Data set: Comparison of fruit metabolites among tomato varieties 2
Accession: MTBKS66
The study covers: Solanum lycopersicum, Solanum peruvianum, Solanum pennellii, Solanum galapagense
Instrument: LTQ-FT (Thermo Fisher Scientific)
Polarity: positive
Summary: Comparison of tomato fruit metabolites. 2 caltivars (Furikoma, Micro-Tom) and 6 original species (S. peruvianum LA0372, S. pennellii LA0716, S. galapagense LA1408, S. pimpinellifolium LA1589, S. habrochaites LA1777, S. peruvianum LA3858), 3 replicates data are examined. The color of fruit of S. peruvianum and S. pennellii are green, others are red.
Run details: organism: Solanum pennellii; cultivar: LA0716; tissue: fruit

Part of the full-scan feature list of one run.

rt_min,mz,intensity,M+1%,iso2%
15.25,377.041,5.1e4,11,-
15.25,295.139,2.1e4,-,-
15.25,469.354,2.0e4,-,-
15.25,339.165,1.8e4,-,-
15.25,240.123,1.4e4,-,-
15.25,818.412,1.3e4,-,-
15.28,490.254,3.0e4,-,-
15.28,219.123,2.4e4,-,-
15.28,810.380,1.2e4,-,-
15.31,354.215,3.4e4,-,-
15.31,472.244,1.2e4,-,-
15.34,294.264,2.2e4,-,-
15.34,195.088,1.3e4,-,-
15.37,176.128,8.1e4,-,-
15.37,381.035,1.6e4,-,-
15.40,379.038,5.4e4,-,-
15.40,394.160,3.2e4,-,-
15.40,266.233,2.7e4,-,-
15.40,810.900,2.7e4,-,-
15.40,394.169,1.7e4,-,-
15.40,380.028,1.5e4,-,-
15.44,709.197,8.6e4,35,-
15.44,619.250,1.7e4,-,-
15.47,354.215,4.2e4,30,-
15.47,406.178,3.8e4,-,-
15.50,142.097,4.4e4,-,-
15.50,353.144,4.0e4,-,-
15.50,256.175,2.9e4,-,-
15.50,294.264,1.7e4,-,-
15.53,422.202,6.5e4,-,-
15.53,284.207,5.2e4,-,-
15.53,809.343,3.6e4,-,-
15.53,239.149,1.6e4,-,-
15.53,1139.651,1.1e4,-,-
15.55,176.160,1.7e5,-,-
15.55,346.132,4.0e4,-,-
15.55,392.148,2.5e4,-,-
15.55,207.102,2.0e4,-,-
15.55,225.112,1.8e4,-,-
15.55,609.299,1.2e4,-,-
15.64,324.207,1.2e4,-,-
15.70,265.154,9.6e4,-,-
15.70,531.171,6.3e4,-,-
15.70,163.123,2.7e4,-,-
15.70,268.139,1.9e4,-,-
15.70,501.218,1.5e4,-,-
15.76,236.184,3.7e4,-,-
15.76,233.102,2.4e4,-,-
15.76,239.212,1.3e4,-,-
15.78,660.158,6.0e4,29,-
15.78,298.097,5.6e4,-,-
15.78,346.132,4.6e4,-,-
15.78,360.111,2.4e4,-,-
15.81,254.186,7.3e4,-,-
15.81,251.113,3.2e4,-,-
15.84,312.265,9.2e4,-,-
15.84,413.142,5.5e4,-,-
15.84,503.146,1.5e4,-,-
15.84,294.264,1.5e4,-,-
15.86,448.194,1.6e5,16,-
15.86,707.181,4.5e4,-,-
15.86,233.102,1.5e4,-,-
15.86,541.281,1.4e4,-,-
15.89,709.197,1.3e5,32,9
15.89,314.280,3.9e4,-,-
15.89,726.224,1.6e4,-,-
15.92,810.397,2.8e4,-,-
15.95,461.711,9.2e4,-,-
15.95,287.116,3.3e4,-,-
15.95,389.108,2.2e4,-,-
15.95,195.088,1.3e4,-,-
15.95,224.186,1.2e4,-,-
15.95,232.168,1.1e4,-,-
15.98,540.612,4.2e4,-,-
15.98,294.264,2.4e4,-,-
15.98,420.143,2.1e4,-,-
15.98,697.197,1.3e4,-,-
16.04,490.255,1.8e5,22,-
16.04,492.226,1.0e5,-,-
16.04,490.248,3.2e4,-,-
16.06,504.234,1.6e5,24,-
16.06,540.947,3.2e4,-,-
16.06,504.227,2.9e4,-,-
16.06,492.219,2.2e4,-,-
16.06,810.900,2.2e4,-,-
16.06,251.113,1.6e4,-,-
16.09,377.041,4.9e4,-,-
16.09,142.098,4.4e4,-,-
16.09,357.118,2.0e4,-,-
16.12,636.301,8.3e4,35,-
16.12,384.126,3.1e4,-,-
16.12,381.036,1.9e4,-,-
16.15,517.148,5.3e4,32,-
16.15,294.264,2.1e4,-,-
16.15,534.183,1.8e4,-,-
16.18,249.160,1.2e5,-,-
16.18,707.166,1.2e4,-,-
16.21,380.032,9.6e4,-,-
16.21,379.039,4.8e4,-,-
16.21,859.251,1.8e4,-,-
16.21,708.185,1.2e4,55,-
16.21,143.118,1.2e4,-,-
16.21,195.088,1.2e4,-,-
16.24,384.129,1.7e5,-,-
16.24,660.171,3.9e4,-,-
16.24,405.176,3.7e4,-,-
16.24,249.206,3.4e4,-,-
16.24,222.076,2.1e4,-,-
16.24,324.207,1.2e4,-,-
16.30,649.293,1.2e5,-,-
16.30,342.176,7.3e4,-,-
16.30,205.096,2.0e4,-,-
16.34,669.261,1.8e5,-,-
16.34,355.103,7.7e4,-,-
16.40,507.172,1.9e5,-,-
16.40,362.145,1.5e5,16,-
16.40,706.257,1.1e5,28,-
16.40,1033.345,9.7e4,49,-
16.40,689.215,8.1e4,24,-
16.40,246.124,6.3e4,-,-
16.40,549.200,5.9e4,-,-
16.40,851.285,5.3e4,-,-
16.40,953.395,5.0e4,-,-
16.40,982.474,2.2e4,142,-
16.43,401.115,4.6e4,-,-
16.43,212.095,3.3e4,-,-
16.43,507.164,3.0e4,-,-
16.43,383.074,2.0e4,-,-
16.43,362.142,1.7e4,-,-
16.43,706.242,1.6e4,-,-
16.47,789.320,1.7e5,34,-
16.47,671.220,5.4e4,-,-
16.47,142.098,5.2e4,-,-
16.47,377.042,4.6e4,-,-
16.50,427.197,5.3e4,-,-
16.50,328.233,4.1e4,-,-
16.53,327.108,1.0e5,-,-
16.57,409.170,1.1e5,-,-
16.57,340.217,5.4e4,-,-
16.57,444.207,1.7e4,-,-
16.57,427.181,1.3e4,-,-
16.60,177.669,4.3e4,-,-
16.60,207.159,1.4e4,-,-
16.62,276.217,4.9e4,-,-
16.62,810.397,2.9e4,64,-
16.65,810.915,1.6e5,-,-
16.65,490.255,1.3e5,23,-
16.65,380.032,9.1e4,-,-
16.65,540.946,2.4e4,-,-
16.65,309.998,1.3e4,-,-
16.68,811.417,7.2e4,-,-
16.68,377.041,4.5e4,-,-
16.68,490.248,2.2e4,-,-
16.68,224.186,1.2e4,-,-
16.70,142.097,4.5e4,-,-
16.75,267.188,1.1e5,-,-
16.75,343.102,4.9e4,-,-
16.75,438.232,4.9e4,-,-
16.78,348.214,6.3e4,-,-
16.78,159.473,5.0e4,-,-
16.80,177.666,6.0e4,-,-
16.82,177.667,5.0e4,-,-
16.85,380.246,1.4e5,-,-
16.90,325.149,1.6e5,-,-
16.90,278.707,1.0e5,-,-
16.90,810.397,1.3e4,-,-
16.92,548.197,1.3e5,-,-
16.94,178.175,1.4e5,-,-
16.94,521.278,6.4e4,-,-
16.94,376.043,2.4e4,-,-
16.94,610.273,2.0e4,-,-
17.00,706.257,1.3e5,-,-
17.00,1033.345,1.3e5,-,-
17.00,362.145,8.9e4,-,-
17.03,142.098,6.0e4,-,-
17.11,477.267,5.0e4,-,-
17.13,352.228,8.3e4,-,-
17.15,308.220,4.4e4,-,-
17.18,351.201,7.3e4,33,-
17.18,263.113,4.6e4,-,-
17.23,295.139,3.7e4,-,-
17.23,376.161,3.2e4,-,-
17.25,343.102,9.0e4,17,-
17.25,267.189,4.8e4,-,-
17.25,327.202,2.8e4,-,-
17.25,810.398,2.8e4,-,-
17.28,497.313,1.5e5,-,-
17.28,427.215,7.3e4,-,-
17.28,344.228,6.2e4,-,-
17.28,408.176,4.2e4,-,-
17.28,236.184,3.6e4,-,-
17.28,540.947,2.4e4,-,-
17.30,357.117,1.5e5,24,-
17.30,266.233,2.4e4,-,-
17.32,517.156,1.3e5,-,-
17.32,534.182,3.9e4,-,-
17.32,256.085,2.2e4,-,-
17.32,294.264,2.0e4,-,-
17.35,355.099,2.5e4,-,-
17.37,472.245,1.5e5,24,-
